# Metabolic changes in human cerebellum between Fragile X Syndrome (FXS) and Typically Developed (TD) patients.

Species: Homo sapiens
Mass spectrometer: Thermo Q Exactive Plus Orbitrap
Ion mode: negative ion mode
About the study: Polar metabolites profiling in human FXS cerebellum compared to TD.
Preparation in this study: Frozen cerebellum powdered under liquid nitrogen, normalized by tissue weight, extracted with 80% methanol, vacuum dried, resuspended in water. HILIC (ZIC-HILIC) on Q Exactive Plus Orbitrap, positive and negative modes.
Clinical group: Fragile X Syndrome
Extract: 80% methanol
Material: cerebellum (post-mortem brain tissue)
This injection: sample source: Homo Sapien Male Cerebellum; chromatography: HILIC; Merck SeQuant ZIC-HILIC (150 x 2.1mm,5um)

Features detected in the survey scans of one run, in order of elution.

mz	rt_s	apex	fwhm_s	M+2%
136.996	450	1.9e4	15	-
346.056	450	1.9e4	12	-
270.797	452	2.7e4	7	67
116.932	452	2.7e4	12	-
122.032	452	2.5e4	13	-
108.898	452	2.2e4	12	-
243.046	452	2.0e4	14	-
315.855	452	2.3e4	6	-
98.966	453	1.7e5	10	-
153.868	453	1.5e5	7	-
155.865	453	1.2e5	7	-
165.837	453	1.0e5	7	-
163.839	453	8.4e4	7	-
138.889	453	7.8e4	13	-
195.810	453	5.9e4	7	-
343.886	453	4.6e4	6	-
215.032	453	4.1e4	13	-
167.833	453	3.4e4	6	-
148.891	453	3.0e4	9	-
126.899	453	2.6e4	12	-
145.013	453	2.5e4	6	-
145.061	453	2.5e4	13	-
179.055	453	2.2e4	25	-
253.794	453	2.1e4	9	-
317.852	453	2.1e4	6	-
144.066	453	2.0e4	10	-
226.996	453	5.4e4	13	-
119.946	454	6.7e4	12	-
197.807	454	6.4e4	7	-
203.053	454	5.3e4	15	-
246.057	454	4.7e4	11	37
94.924	454	3.8e4	9	-
199.805	454	3.6e4	6	-
247.041	454	3.3e4	9	-
234.820	454	2.7e4	10	-
110.024	454	2.6e4	69	-
174.886	454	2.5e4	10	-
224.013	454	2.3e4	11	-
121.943	454	2.3e4	10	-
116.923	454	2.2e4	6	-
189.861	454	2.1e4	6	-
123.901	454	2.0e4	18	-
169.833	454	1.8e4	6	-
144.865	454	1.8e4	7	-
345.883	455	2.9e4	7	13
87.044	456	1.1e5	51	-
239.030	456	2.0e4	8	-
147.027	456	2.0e4	25	-
228.993	456	2.0e4	10	-
236.991	456	1.9e4	13	-
232.094	457	4.3e4	19	-
244.067	458	5.7e4	15	-
280.997	459	4.5e4	18	-
161.056	459	4.2e4	26	-
119.034	459	2.2e4	12	-
101.060	460	1.2e5	33	-
216.869	460	3.0e4	60	-
199.097	460	2.3e4	57	-
214.071	460	2.2e4	16	-
202.890	460	2.2e4	12	-
122.966	462	4.1e4	127	-
136.918	462	3.8e4	10	-
240.888	462	3.6e4	12	-
290.089	462	3.6e4	10	-
214.898	462	3.0e4	18	-
143.034	462	2.4e4	53	-
111.008	462	2.0e4	9	-
230.851	462	1.9e4	13	-
250.037	462	1.9e4	7	-
138.940	463	2.9e4	18	-
194.876	463	2.5e4	19	-
99.044	463	2.4e4	37	-
164.863	463	2.3e4	19	-
187.061	463	2.0e4	6	-
228.932	463	1.9e4	13	-
294.831	463	1.8e4	9	-
132.056	465	1.3e5	17	-
138.909	465	6.1e4	16	-
148.051	465	6.0e4	16	-
309.077	465	5.6e4	10	-
136.051	465	5.6e4	16	-
272.063	465	4.9e4	13	-
134.035	465	4.9e4	16	-
130.040	465	4.6e4	16	-
122.035	465	4.2e4	22	-
162.066	465	4.0e4	15	-
133.051	465	3.7e4	10	-
186.078	465	3.6e4	16	-
198.078	465	3.3e4	9	-
189.077	465	3.2e4	9	-
162.959	465	3.2e4	15	-
99.008	465	2.8e4	32	-
256.862	465	2.7e4	15	-
202.073	465	2.7e4	6	-
124.051	465	2.4e4	17	-
115.050	465	2.1e4	22	-
146.071	465	2.1e4	6	-
225.089	465	1.8e4	4	-
100.984	466	1.7e5	32	-
118.050	466	1.5e5	4	-
200.895	466	5.0e4	86	-
91.029	466	4.7e4	12	-
272.884	466	2.4e4	13	-
182.854	466	2.2e4	25	-
114.055	466	1.9e4	7	-
166.858	466	1.9e4	16	-
166.957	468	3.4e4	16	-
94.925	468	2.8e4	26	-
127.039	468	1.8e4	9	-
134.912	469	5.5e4	26	-
196.903	469	3.4e4	23	-
72.008	469	3.4e4	128	-
325.089	469	3.8e4	12	-
173.986	471	3.0e4	9	-
330.081	471	2.9e4	6	-
293.029	471	2.6e4	7	-
108.019	471	2.5e4	17	-
196.909	471	2.3e4	12	-
133.065	471	2.3e4	29	-
150.001	471	2.0e4	15	-
257.953	471	1.9e4	10	-
136.996	471	1.8e4	10	-
144.056	471	1.8e4	9	-
99.925	472	1.2e5	69	-
130.061	472	1.1e5	4	-
203.028	472	1.1e5	10	-
191.981	472	6.8e4	9	-
155.975	472	5.3e4	9	-
107.024	472	2.3e4	16	-
193.976	472	2.2e4	10	-
85.998	472	2.1e4	7	-
143.915	473	1.6e5	20	-
302.073	473	7.5e4	14	-
259.091	473	3.9e4	7	-
217.976	473	3.5e4	7	-
110.024	473	2.7e4	23	-
288.121	473	2.0e4	16	-
110.035	473	1.9e4	16	-
109.040	475	1.3e5	16	-
121.051	475	4.1e4	15	-
245.114	475	2.7e4	16	-
111.008	475	2.3e4	9	-
164.954	475	2.0e4	27	-
298.115	475	2.0e4	10	-
101.034	475	2.0e4	23	-
84.008	476	1.8e5	6	-
107.035	476	1.8e5	7	-
192.036	476	6.5e4	10	-
144.110	476	3.6e4	140	-
273.077	476	3.2e4	18	-
118.040	476	2.7e4	16	-
147.067	476	2.6e4	16	-
144.915	476	2.4e4	19	-
258.009	476	2.3e4	6	-
116.034	476	1.9e4	13	-
271.103	477	5.2e4	7	-
129.055	478	1.2e5	458	-
115.039	478	1.2e5	39	-
191.067	478	6.6e4	20	-
112.050	478	6.2e4	6	-
305.096	478	5.0e4	13	-
242.052	478	3.6e4	27	-
219.991	478	3.2e4	35	-
208.010	478	2.7e4	7	-
205.987	478	2.5e4	13	-
434.988	478	2.3e4	12	-
269.965	478	2.1e4	8	-
283.228	478	2.0e4	14	-
172.105	478	2.0e4	17	-
139.006	478	1.8e4	12	-
226.996	478	1.8e4	6	-
339.033	478	2.6e4	13	-
470.104	478	1.9e4	12	-
269.980	479	8.5e4	16	-
154.061	479	8.2e4	14	-
227.992	479	8.1e4	20	-
96.976	479	3.2e4	98	-
321.070	479	2.5e4	14	-
355.188	479	2.2e4	23	-
494.202	479	2.2e4	13	-
284.111	479	1.9e4	11	-
341.150	481	1.6e5	13	-
261.132	481	1.3e5	9	-
317.052	481	6.4e4	12	-
450.117	481	4.0e4	10	-
452.140	481	3.8e4	10	-
203.982	481	3.7e4	14	-
247.963	481	2.4e4	6	-
127.039	481	1.8e4	9	-
226.048	481	2.9e4	12	-
247.972	481	2.6e4	14	-
545.254	481	2.2e4	9	-
299.088	482	1.5e5	11	-
197.021	482	9.7e4	13	-
436.166	482	9.3e4	11	-
448.122	482	9.0e4	9	-
140.939	482	8.0e4	11	-
472.179	482	7.9e4	11	-
392.202	482	5.0e4	7	-
147.029	482	3.6e4	13	-
449.119	482	3.6e4	9	-
218.078	482	3.4e4	13	-
601.173	482	3.2e4	9	41
168.102	482	3.1e4	89	-
540.217	482	3.0e4	10	-
155.070	482	2.7e4	51	-
204.990	482	2.7e4	13	-
269.024	482	2.6e4	28	-
414.171	482	2.6e4	8	-
161.970	482	2.6e4	13	-
317.042	482	2.1e4	13	-
150.001	482	2.0e4	23	-
285.954	482	1.9e4	15	-
230.987	482	5.4e4	11	-
310.126	482	4.5e4	11	-
654.341	482	2.2e4	7	-
107.035	484	1.6e5	17	-
256.096	484	1.2e5	10	-
170.996	484	7.4e4	41	-
406.099	484	3.1e4	9	-
275.030	484	3.1e4	10	-
185.997	484	2.6e4	9	-
138.019	484	2.2e4	13	-
241.092	484	2.2e4	11	-
173.045	484	2.2e4	12	-
319.091	484	2.1e4	12	-
126.055	484	2.0e4	22	-
156.066	484	2.0e4	16	-
676.323	484	2.0e4	9	-
649.305	484	1.9e4	7	-
374.032	484	4.0e4	13	-
302.101	484	2.0e4	12	-
112.050	485	1.6e5	19	-
127.050	485	1.0e5	7	-
168.017	485	6.1e4	17	-
203.992	485	4.6e4	17	-
214.044	485	3.5e4	17	-
342.154	485	3.4e4	10	-
111.044	485	2.8e4	68	-
187.061	485	2.3e4	20	-
319.047	485	2.3e4	13	-
78.958	485	2.2e4	13	-
231.986	485	2.2e4	11	-
211.082	486	8.6e4	10	-
231.098	486	7.4e4	16	-
230.019	486	2.3e4	13	-
188.056	486	2.2e4	10	-
170.041	486	2.2e4	14	-
200.173	486	2.1e4	38	-
143.915	488	1.7e5	89	-
154.061	488	8.3e4	14	-
134.035	488	4.0e4	14	-
113.023	488	3.3e4	58	-
124.050	488	2.1e4	10	-
274.078	488	2.3e4	9	-
294.029	489	1.2e5	12	-
121.051	489	4.1e4	14	-
314.088	489	3.1e4	6	-
175.062	489	2.5e4	12	-
277.059	489	2.4e4	7	-
107.043	489	2.1e4	7	-
451.165	489	2.0e4	5	-
138.066	489	1.8e4	6	-
320.095	490	2.8e4	6	-
332.051	490	2.6e4	6	-
202.072	491	1.8e5	13	-
278.982	491	4.8e4	33	-
356.150	491	4.6e4	15	-
487.179	491	2.8e4	10	-
402.165	491	2.3e4	6	-
186.114	491	1.9e4	10	-
325.126	491	5.0e4	6	-
262.972	492	4.8e4	16	-
223.010	492	3.5e4	17	-
201.906	492	2.6e4	13	-
349.046	492	2.3e4	15	-
105.045	492	2.2e4	7	-
218.982	492	2.1e4	9	-
464.987	492	1.9e4	10	-
284.980	492	6.9e4	16	-
244.987	494	1.8e5	10	-
183.017	494	7.4e4	16	-
207.036	494	6.5e4	19	-
284.964	494	4.4e4	17	-
101.933	494	3.1e4	13	-
183.986	494	2.7e4	6	-
109.941	494	2.6e4	35	-
495.116	494	2.3e4	9	-
115.920	495	1.6e5	16	-
87.044	495	1.4e5	117	-
218.992	495	6.7e4	15	-
347.051	495	6.5e4	12	-
329.087	495	4.0e4	9	-
369.033	495	3.2e4	8	-
94.029	495	2.6e4	58	-
201.997	495	2.4e4	12	-
170.081	495	2.3e4	17	-
185.041	495	2.2e4	7	-
337.089	495	3.9e4	13	-
493.121	495	3.8e4	10	-
129.018	497	1.0e5	15	-
173.008	497	7.0e4	12	-
146.058	497	5.5e4	13	-
191.019	497	4.4e4	32	-
335.943	497	3.5e4	11	-
125.035	497	2.6e4	20	-
241.917	497	2.4e4	15	-
143.034	497	2.3e4	22	-
292.954	497	2.1e4	10	-
136.039	497	1.9e4	12	-
503.147	497	1.9e4	9	-
319.078	497	6.8e4	10	-
272.935	497	5.0e4	13	-
460.110	497	3.0e4	10	-
253.031	497	2.2e4	10	-
474.061	497	2.0e4	10	-
218.067	498	1.8e5	13	-
126.002	498	1.6e5	13	-
236.005	498	1.2e5	10	-
174.016	498	1.1e5	12	-
87.007	498	9.7e4	32	-
115.003	498	9.6e4	15	-
335.095	498	8.0e4	15	-
142.998	498	7.0e4	13	-
238.020	498	4.4e4	9	-
325.997	498	4.3e4	10	-
201.965	498	4.3e4	13	-
147.065	498	4.1e4	13	-
132.922	498	3.4e4	13	-
147.029	498	3.3e4	7	-
202.083	498	3.1e4	12	-
126.011	498	2.5e4	9	-
83.013	498	2.5e4	19	-
224.932	498	2.2e4	7	-
309.110	498	2.2e4	16	-
278.043	498	2.0e4	12	-
256.940	498	8.2e4	10	-
275.950	498	7.4e4	8	-
308.033	498	4.5e4	10	-
351.057	498	2.2e4	6	-
223.932	499	1.5e5	10	-
115.039	499	1.4e5	35	-
129.055	499	1.4e5	70	-
291.953	499	1.2e5	12	-
300.040	499	9.8e4	7	-
263.925	499	6.5e4	10	-
316.035	499	6.5e4	7	-
466.124	499	6.4e4	12	-
249.022	499	5.3e4	8	-
190.035	499	4.9e4	12	-
255.932	499	4.9e4	12	-
286.978	499	4.7e4	9	-
79.956	499	4.5e4	12	-
472.066	499	4.3e4	10	-
99.008	499	4.0e4	22	-
111.008	499	3.9e4	17	-
205.922	499	3.4e4	10	-
272.956	499	3.4e4	10	-
213.149	499	3.1e4	112	-
197.937	499	3.0e4	10	-
451.012	499	3.0e4	8	-
308.956	499	2.6e4	10	-
322.022	499	2.4e4	9	-
298.024	499	2.3e4	9	-
276.948	499	2.3e4	9	-
288.930	499	2.1e4	6	-
439.055	499	2.1e4	10	-
293.063	499	1.9e4	10	-
370.930	499	1.8e4	10	-
290.945	501	1.4e5	10	-
273.943	501	1.3e5	14	-
125.010	501	8.7e4	13	-
163.999	501	5.4e4	15	-
226.996	501	3.6e4	13	-
220.987	501	2.7e4	12	-
112.987	501	2.4e4	10	-
127.039	501	2.2e4	25	-
207.139	501	2.2e4	25	-
199.851	501	2.1e4	12	-
314.041	501	2.6e4	13	-
99.044	502	3.2e4	45	-
299.098	502	2.9e4	15	-
144.915	502	2.2e4	19	-
183.138	502	2.1e4	20	-
145.050	504	1.4e5	39	-
83.024	504	1.4e5	6	-
91.029	504	6.9e4	23	-
163.062	504	6.4e4	6	-
136.051	504	6.3e4	6	-
122.035	504	5.8e4	6	-
150.066	504	5.7e4	6	-
92.024	504	5.5e4	6	-
121.051	504	5.4e4	6	-
120.056	504	5.0e4	23	-
134.035	504	4.5e4	4	-
82.029	504	4.2e4	36	-
111.019	504	4.2e4	13	-
145.086	504	3.8e4	71	-
113.034	504	3.7e4	23	-
97.039	504	3.5e4	41	-
